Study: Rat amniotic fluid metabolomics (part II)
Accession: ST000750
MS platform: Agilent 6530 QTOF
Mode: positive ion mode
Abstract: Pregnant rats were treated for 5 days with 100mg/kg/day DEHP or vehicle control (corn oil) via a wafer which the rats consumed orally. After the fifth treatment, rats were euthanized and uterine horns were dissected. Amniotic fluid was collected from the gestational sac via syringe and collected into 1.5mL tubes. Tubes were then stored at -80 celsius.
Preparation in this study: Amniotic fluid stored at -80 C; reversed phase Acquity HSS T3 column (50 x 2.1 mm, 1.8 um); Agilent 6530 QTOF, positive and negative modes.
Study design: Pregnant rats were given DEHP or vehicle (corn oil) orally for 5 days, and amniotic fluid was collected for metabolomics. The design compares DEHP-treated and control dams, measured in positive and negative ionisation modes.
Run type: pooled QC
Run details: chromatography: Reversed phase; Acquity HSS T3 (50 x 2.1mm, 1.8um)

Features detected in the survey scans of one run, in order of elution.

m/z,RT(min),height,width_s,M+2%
233.117,15.18,2.5e3,5,-
173.976,15.18,2.1e3,32,-
129.027,15.19,2.3e3,12,-
222.961,15.19,1.9e3,10,-
186.988,15.22,3.1e3,4,-
149.004,15.22,2.1e3,21,-
97.970,15.23,5.5e3,495,-
140.994,15.24,2.7e3,6,-
140.963,15.25,2.3e3,10,-
307.092,15.27,2.4e3,5,-
168.016,15.27,2.2e3,193,-
142.967,15.28,6.3e3,587,-
255.159,15.29,2.7e3,9,-
151.036,15.33,2.4e3,173,-
132.003,15.34,5.1e3,678,-
140.990,15.34,2.5e3,8,-
301.141,15.34,2.3e3,5,-
214.918,15.34,2.2e3,38,-
118.086,15.34,2.2e3,252,-
129.028,15.37,2.6e3,9,-
369.205,15.46,9.1e3,5,-
347.222,15.46,7.5e3,5,-
315.136,15.47,4.0e3,6,67
300.128,15.51,2.0e3,4,-
299.127,15.52,9.5e3,5,-
173.976,15.52,2.1e3,32,-
265.178,15.53,4.6e3,8,-
129.028,15.53,2.4e3,8,-
273.111,15.55,2.4e3,6,-
173.973,15.58,1.9e3,13,-
139.967,15.60,2.9e3,121,-
140.068,15.62,2.1e3,185,-
214.918,15.62,2.0e3,28,-
315.136,15.67,5.0e3,5,-
337.115,15.67,2.8e3,7,-
140.962,15.69,2.0e3,10,-
129.027,15.72,2.2e3,7,-
136.042,15.72,2.2e3,34,-
261.094,15.77,2.4e3,4,-
388.107,15.79,2.5e3,5,-
394.073,15.79,2.1e3,5,-
347.082,15.80,8.1e3,5,-
149.023,15.80,7.8e3,5,-
143.107,15.80,6.1e3,5,-
174.045,15.80,4.7e3,4,-
247.130,15.80,2.3e3,7,-
237.147,15.81,3.1e3,7,-
226.180,15.86,1.0e4,5,-
140.990,15.86,3.1e3,8,-
141.573,15.86,2.4e3,4,-
136.042,15.88,2.2e3,10,-
245.116,15.89,9.5e3,5,-
223.133,15.89,4.9e3,5,-
149.005,15.94,1.9e3,13,-
129.025,15.97,2.7e3,8,-
225.146,15.97,2.5e3,8,-
245.101,15.98,8.3e3,8,-
247.130,15.98,4.8e3,6,-
223.120,15.99,5.7e3,7,-
237.146,15.99,2.3e3,12,-
140.992,16.04,3.1e3,9,-
214.916,16.04,1.9e3,4,-
265.177,16.08,3.2e3,6,-
156.991,16.09,2.0e3,21,-
129.029,16.10,2.5e3,6,-
200.026,16.10,2.4e3,8,-
144.985,16.12,2.9e3,11,-
140.993,16.14,2.8e3,6,-
211.168,16.15,2.2e3,5,-
312.149,16.16,5.6e3,6,-
133.575,16.16,2.8e3,6,-
477.366,16.16,2.3e3,6,-
298.180,16.16,2.3e3,8,-
268.188,16.17,5.8e3,7,-
161.096,16.17,5.8e3,6,-
193.157,16.17,2.0e3,8,-
266.154,16.18,2.6e3,7,-
154.088,16.18,1.9e3,6,-
140.584,16.18,1.9e3,4,-
183.079,16.19,2.3e3,7,-
140.994,16.25,2.8e3,4,-
170.988,16.29,2.0e3,9,-
194.118,16.32,3.9e3,89,-
156.991,16.39,2.2e3,21,-
140.988,16.40,3.1e3,18,-
173.976,16.42,2.0e3,48,-
129.030,16.43,2.1e3,3,-
200.024,16.44,2.6e3,52,-
239.132,16.48,3.5e3,4,-
281.174,16.48,2.6e3,7,-
409.164,16.49,8.4e3,5,-
140.993,16.50,3.2e3,4,-
222.960,16.52,2.1e3,106,-
289.176,16.54,2.7e3,3,-
129.029,16.54,2.6e3,6,-
224.097,16.58,3.2e3,6,-
214.917,16.58,2.3e3,7,-
329.138,16.61,4.4e3,5,-
235.164,16.67,2.8e3,2,-
139.967,16.68,2.9e3,48,-
275.163,16.68,2.0e3,6,-
275.160,16.69,2.3e3,4,-
343.153,16.70,3.7e3,5,-
129.025,16.73,2.7e3,21,-
136.043,16.73,1.9e3,12,-
257.116,16.75,6.3e3,8,-
299.163,16.76,2.4e3,6,-
151.035,16.76,2.0e3,5,-
381.168,16.78,7.1e3,5,-
156.989,16.82,2.2e3,19,-
140.993,16.84,3.5e3,23,-
273.146,16.87,2.6e3,6,-
144.982,16.88,2.9e3,4,-
246.152,16.89,4.0e3,8,-
223.167,16.90,2.4e3,4,-
245.151,16.91,4.7e3,5,-
156.993,16.91,2.1e3,16,-
348.991,16.94,3.1e3,7,-
350.987,16.96,3.0e3,9,-
186.988,16.97,3.9e3,126,-
200.024,16.98,2.3e3,20,-
257.170,16.98,2.0e3,5,-
156.991,16.98,1.9e3,2,-
391.209,17.03,2.6e3,5,-
273.110,17.04,8.1e3,6,-
251.134,17.04,2.6e3,3,-
259.097,17.06,4.1e3,6,-
156.994,17.06,1.9e3,5,-
136.042,17.07,2.2e3,11,-
129.026,17.08,3.0e3,24,-
139.968,17.09,2.7e3,34,-
331.153,17.11,2.8e3,5,-
207.137,17.11,2.1e3,4,-
249.113,17.12,4.8e3,4,-
302.270,17.14,2.7e3,5,-
206.154,17.15,3.3e3,5,-
228.137,17.16,5.6e3,5,-
144.984,17.18,2.8e3,61,-
371.184,17.18,2.7e3,5,-
96.962,17.19,4.2e3,588,-
318.300,17.19,1.9e3,6,-
140.962,17.20,2.0e3,5,-
173.975,17.20,1.9e3,11,-
140.991,17.22,3.4e3,11,-
275.161,17.24,2.1e3,4,-
156.990,17.28,2.1e3,17,-
826.076,17.28,2.5e3,5,-
271.168,17.30,3.2e3,5,-
230.248,17.31,7.0e3,5,-
195.583,17.32,6.0e3,5,-
282.204,17.33,2.7e3,7,-
376.260,17.33,2.7e3,5,-
398.243,17.33,1.1e4,5,-
273.146,17.34,5.5e3,5,-
233.154,17.34,2.0e3,6,-
186.988,17.36,4.1e3,28,-
491.180,17.36,1.9e3,7,-
261.149,17.37,1.9e3,5,-
195.103,17.38,8.6e3,6,-
149.060,17.38,2.2e3,7,-
158.053,17.39,3.9e3,8,-
129.027,17.41,2.8e3,18,-
277.180,17.41,2.8e3,6,-
168.016,17.42,2.3e3,96,-
156.992,17.43,2.0e3,14,-
153.573,17.43,8.1e3,5,-
140.991,17.43,3.1e3,4,-
209.153,17.43,2.2e3,6,-
249.148,17.44,6.6e3,4,-
227.165,17.44,3.3e3,4,-
174.087,17.45,2.0e3,5,-
290.270,17.46,1.1e4,5,-
139.966,17.46,2.8e3,13,-
168.015,17.46,1.9e3,4,-
274.275,17.47,2.5e3,6,-
255.160,17.48,2.3e3,9,-
140.994,17.48,3.1e3,3,-
172.170,17.55,7.4e3,5,-
140.991,17.58,3.8e3,8,-
209.154,17.59,2.0e3,4,-
249.181,17.59,2.0e3,6,-
186.984,17.60,4.0e3,3,-
143.032,17.61,3.6e3,286,-
296.219,17.61,3.1e3,6,-
139.969,17.62,2.2e3,9,-
123.004,17.63,5.4e3,475,-
333.240,17.64,5.8e3,4,-
373.236,17.65,3.2e3,5,-
168.016,17.66,2.3e3,20,-
351.248,17.66,2.0e3,4,-
317.174,17.68,4.9e3,5,-
295.192,17.68,7.5e3,6,-
187.586,17.68,2.5e3,5,-
295.190,17.69,7.9e3,5,-
269.173,17.69,5.8e3,7,-
273.183,17.69,5.7e3,5,-
237.149,17.69,3.5e3,8,-
279.102,17.69,2.3e3,5,-
156.990,17.71,2.2e3,12,-
207.137,17.81,2.5e3,7,-
